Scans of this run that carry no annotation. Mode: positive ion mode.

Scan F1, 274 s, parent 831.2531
782.9939   1002
714.2346   854
679.4551   854
608.6797   885
441.2687   1172
354.1848   885
351.1642   1064
314.1515   1025
221.1406   1398
188.1062   1740
178.1175   877
177.1131   6304
175.0960   2003
157.0254   862
144.0865   893
134.0895   994
133.0857   10000
124.0817   3992
115.0760   1079
113.0587   1110
111.0629   1064
102.0691   2384

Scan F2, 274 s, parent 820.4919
662.2121   1821
588.0308   1198
434.0905   1272
429.2305   1260
427.2400   1479
397.2524   1394
266.1877   1260
256.1646   1443
243.1548   1541
223.1288   1198
221.1480   2274
188.1100   1382
178.1189   1724
177.1146   3887
168.1089   1821
166.0935   2690
155.0983   1846
146.0737   1492
134.0774   1467
133.0887   10000
102.0733   1479
95.0614   1272

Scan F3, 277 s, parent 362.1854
285.0996   4846
285.0747   2052
267.0873   3267
258.1160   1061
252.1262   991
251.1227   1285
249.1301   1179
248.1173   7109
234.1712   1226
221.0340   4138
207.0754   991
203.0197   5532
198.0593   1144
193.0769   1038
186.1147   1226
185.0450   991
185.0117   10000
168.9998   1014
163.1091   1014
143.0546   1250
141.0894   1415
121.0674   979

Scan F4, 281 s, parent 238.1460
179.1759   480
179.1284   1528
179.0776   522
178.1747   1401
178.1444   10000
178.1181   8765
178.0801   1471
162.1039   543
150.1268   660
149.0821   545
148.0686   994
148.0477   498
137.1342   511
137.1062   872
136.1126   2666
135.0997   423
120.1072   584
119.0949   702
119.0787   731
109.0788   509
109.0594   942
108.0755   618

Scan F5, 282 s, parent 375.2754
359.2595   427
358.3124   420
340.2562   634
331.2291   424
322.2291   882
312.2494   462
207.1569   486
174.0739   2094
162.9964   486
159.0743   866
141.0657   1204
133.1000   711
128.0784   486
116.0686   5225
115.0832   10000
114.0458   567
109.1244   602
109.0959   836
98.0609   967
97.0787   792
97.0576   427
95.0836   928

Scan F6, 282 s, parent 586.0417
586.0347   2622
577.1212   2256
558.0201   3840
524.1783   1809
502.0377   1849
492.9548   1910
476.0745   2296
458.7606   2256
411.0863   2236
358.9458   2399
265.1556   2805
255.1283   2012
234.0464   2357
206.8937   2114
182.0482   2114
177.1287   10000
155.1016   2561
133.0910   9067
133.0595   2622
124.0756   1992
117.0763   3455
102.0650   4084

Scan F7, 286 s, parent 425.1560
422.1666   4480
388.3484   3700
369.2670   3439
358.3286   6044
358.2226   4012
351.2868   4898
341.2639   5054
306.0525   5420
301.8353   3646
289.0574   3700
272.2148   4324
196.9840   3802
193.0147   10000
187.0671   4324
173.1056   4273
171.8547   3751
169.0931   3646
169.0440   8283
160.0909   3544
152.0418   5156
141.0723   4429
116.0781   3856

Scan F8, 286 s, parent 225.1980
225.1999   7163
221.0231   580
209.1080   587
195.1093   355
167.9924   600
157.0547   362
148.0892   457
147.9878   478
144.1257   1500
144.0670   559
143.1230   10000
143.0864   2238
130.9382   675
127.0631   464
121.0736   914
101.9671   382
100.1195   3035
100.0932   1814

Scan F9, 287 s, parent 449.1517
434.1797   389
394.0877   2318
393.0872   6650
356.0435   424
338.0327   1298
337.0763   471
337.0244   10000
334.1248   350
317.0690   398
260.9913   493
227.0555   567
225.2012   1311
225.1384   454
209.0384   705
187.0420   446
175.0153   1519
168.9482   394
163.0182   1237
147.1190   943
147.0288   381
133.1035   787
119.0514   463

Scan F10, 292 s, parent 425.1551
425.1579   10000
364.7934   1619
358.1564   1428
337.1662   1093
335.8506   977
335.1015   904
329.0095   991
300.2083   933
300.1524   947
297.1817   1108
295.1982   1254
293.1574   1560
259.0576   1575
258.0723   1268
244.2274   1312
209.0451   1619
193.0737   1575
192.1526   1122
180.0723   962
152.1523   947
136.9931   991
129.0528   1224

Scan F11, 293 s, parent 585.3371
585.3434   2119
558.0187   2893
446.1891   853
429.9539   844
424.7574   956
371.2233   2386
366.6799   827
361.1129   870
291.1824   922
216.1674   1757
216.1266   10000
208.9435   896
201.1196   982
198.1993   818
177.1056   861
162.1511   887
123.1171   1318
123.0935   1068
116.0956   836
116.0774   896
115.0450   836
102.0839   1129

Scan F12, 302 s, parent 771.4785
624.8223   1227
622.0281   1160
473.2870   946
441.3877   1036
431.0230   980
409.1683   1869
409.1338   1093
386.3090   1261
385.3057   10000
368.2851   1678
367.2982   3379
350.2602   1329
329.1664   957
319.0844   946
289.0335   1306
255.0618   1160
218.1937   1149
215.1365   1058
187.1130   2061
168.0482   1014
160.0783   1058
115.0872   3660

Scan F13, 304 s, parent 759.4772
622.0378   811
443.1205   864
443.0577   811
425.1096   841
407.3137   986
374.3133   3945
373.3114   10000
358.1657   910
356.3084   1820
356.2842   1575
355.3062   7812
352.2878   856
338.2985   1713
337.2928   5093
290.1419   841
187.1148   1300
158.0989   1422
157.0956   795
133.1046   848
116.0941   1453
115.0921   8853
97.0448   848

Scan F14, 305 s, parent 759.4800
757.3742   2341
666.4352   1487
622.0022   2393
604.2409   1572
573.2045   1521
505.2677   1504
440.4151   1589
387.8611   1675
375.0934   1555
374.3249   3879
373.3159   7471
357.2837   1572
356.2971   2034
355.3038   10000
338.2455   1760
337.2975   4734
323.1403   2102
226.1191   1829
222.9496   1982
187.0056   1931
149.0984   1675
115.0946   2222

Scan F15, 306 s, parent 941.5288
606.4943   1367
457.3808   1400
440.3695   2878
440.2932   1422
439.3727   10000
422.3490   2341
421.3602   4016
421.2697   1226
381.3076   1609
313.2563   1729
313.2356   1860
305.1049   2396
273.2188   1587
273.0795   1226
245.1810   1587
244.2005   1849
231.1926   2068
203.1528   1400
159.0184   2112
147.0612   1270
141.0066   1663
129.0538   1630

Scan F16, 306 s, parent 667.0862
637.2473   101
624.0403   219
623.0357   1593
622.0334   10000
540.0017   110
538.2386   162
418.2368   108
409.1699   242
263.8684   136
221.1422   109
200.1199   100
157.0518   101
116.9196   128

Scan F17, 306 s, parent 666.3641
666.3657   1141
624.0405   532
623.0264   1371
622.0276   10000
567.2817   254
558.0139   267
541.2781   130
539.9980   784
538.2469   478
477.9935   141
476.0013   134
409.1608   323
382.1336   130
371.9763   165
369.2847   138
331.9503   229
324.2692   287
311.9357   151
293.1479   126
262.1870   134
257.0962   125
209.1205   133

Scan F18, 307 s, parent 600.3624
483.2825   1508
455.2900   2147
384.2137   2338
366.2030   6001
348.1949   4265
314.2125   1797
297.1804   4380
279.1729   9321
274.1407   1394
270.1956   1547
269.1853   4075
256.1273   2384
251.1811   1919
228.1607   3533
213.1256   1683
213.0849   1409
210.1483   10000
187.1102   2224
182.1532   2993
171.0795   1310
159.1166   1866
147.0838   1356

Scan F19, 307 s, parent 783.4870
783.4785   5332
765.4691   1426
537.3259   950
520.2979   1931
519.3177   2783
502.2737   1237
438.2606   1199
421.2496   2051
420.2432   5054
415.2560   1576
403.2435   2383
402.2388   2534
351.2303   1606
333.2151   3621
328.2216   2354
274.1418   1207
264.1954   10000
256.1363   1637
256.1053   1033
229.1561   3809
190.1045   988
134.0850   1538

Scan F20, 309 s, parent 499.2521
499.2510   10000
461.2484   258
417.1346   229
376.0322   204
370.2904   204
368.1524   204
313.1276   362
306.2552   240
306.1536   247
296.8478   204
286.1300   272
279.1310   226
251.1881   283
228.0841   215
202.1182   348
198.1111   330
195.1787   258
189.0878   247
178.0282   312
171.0789   211
167.9966   280
158.9209   204

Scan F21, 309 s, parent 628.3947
625.0260   658
395.2256   667
394.2357   1378
377.2258   1158
376.2279   1838
366.2473   820
325.2120   803
319.6549   755
308.2023   974
308.1756   842
307.2058   2527
294.1484   658
256.1317   2133
239.1804   1263
238.1827   10000
238.1336   1036
217.1581   1071
210.1816   728
187.1133   1163
159.1129   2216
155.1397   1448
153.0689   614

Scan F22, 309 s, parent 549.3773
533.4457   1182
513.3629   1274
506.8732   1033
496.3266   1200
495.3121   1284
466.3430   1163
466.3013   1991
465.3393   10000
447.3130   1024
369.2897   1219
353.0089   1302
276.0757   995
260.1258   977
259.1324   1508
253.1857   1088
223.1046   1125
217.1964   958
211.1104   3545
148.0814   1554
133.0997   1042
114.0579   1814
97.9985   977

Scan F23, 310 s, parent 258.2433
256.2684   825
248.2165   261
241.2351   509
212.2403   1039
212.0725   536
210.1331   181
203.1186   396
186.2108   784
185.2127   1294
184.2082   10000
184.1720   382
170.0274   684
166.9935   2754
166.9518   536
165.9765   1086
155.0695   509
149.1374   529
135.1208   449
121.1518   576
109.1019   436
107.0913   690
99.0826   650

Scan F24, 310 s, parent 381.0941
316.0271   356
311.1921   453
301.0887   296
287.1219   333
281.0525   612
274.8407   312
235.0352   316
222.0767   370
221.0220   329
208.9762   393
191.0637   1865
186.0760   316
185.0684   353
180.9831   521
179.0701   306
171.0480   699
152.0302   1011
151.0331   10000
131.0146   662
109.0624   363
102.0624   339
101.0596   2410

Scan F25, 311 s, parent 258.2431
256.2734   346
236.9522   273
218.8662   368
212.2403   1371
210.1201   494
209.1881   612
207.0331   302
203.1781   413
196.0516   273
189.0404   560
186.7827   236
185.2128   3359
184.2080   10000
184.1815   486
174.1339   361
166.9844   1105
165.9832   884
135.0692   597
121.1009   317

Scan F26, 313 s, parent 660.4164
660.4102   2173
529.3108   2935
527.2937   1824
430.2578   2239
412.2428   5723
405.2417   3748
403.3126   3599
394.2342   4062
386.3116   2438
326.2051   1841
325.2122   4976
307.2138   4045
305.1627   1940
295.2334   1841
292.1392   2189
256.1918   10000
256.1275   2455
231.1687   2920
228.1947   5405
175.0753   2505
115.0872   3533
112.0790   2272

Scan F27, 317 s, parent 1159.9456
389.3278   328
388.3261   2483
387.3226   10000
370.3160   442
369.3116   1635
351.3005   257
115.0859   342

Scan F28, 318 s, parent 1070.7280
839.0653   204
682.3401   356
680.3840   336
668.4207   219
667.4164   237
666.4064   365
649.3904   221
492.3375   250
412.2215   228
405.2292   434
389.3285   372
388.4300   204
388.3232   2913
387.3216   10000
371.2942   246
370.3158   1175
369.3118   3369
352.2883   294
351.3026   637
333.2839   255
116.0740   305
115.0863   1241

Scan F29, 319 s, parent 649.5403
545.8052   360
389.3340   467
388.3475   1971
388.3151   1942
387.3312   7520
371.3198   665
370.3218   1854
370.2912   2480
369.3189   4558
352.3027   2362
351.3060   3237
333.3041   1650
238.2243   459
237.2335   599
212.2368   461
159.0765   398
158.0823   428
157.0947   486
141.0685   747
133.0930   1334
116.0748   1508
115.0863   10000

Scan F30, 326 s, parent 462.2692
447.2518   829
446.2502   2615
445.2470   10000
401.2146   1609
345.1527   1824
256.1237   779
255.1675   2609
218.1122   1064
217.1125   3370
173.0834   5881
173.0542   2318
155.1147   1020
155.0949   1260
155.0678   2982
155.0495   2774
135.0805   976
129.0428   798
119.0875   1381
119.0669   1659
111.0468   1488
111.0309   823
111.0091   1020

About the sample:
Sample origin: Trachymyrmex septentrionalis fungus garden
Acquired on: maXis
Study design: Fungus gardens of the ant Trachymyrmex septentrionalis were extracted and profiled by LC-MS/MS for metabolomics. Samples are numbered fungus garden extracts with no explicit treatment groups, alongside methanol blanks and standard mixes.
Sample: extract: DCM:MeOH 2:1; method: C18 UHPLC, maXis Q-TOF ESI; material: fungus garden
Data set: 20180213 NSF FGA metadata MassIVE
Accession: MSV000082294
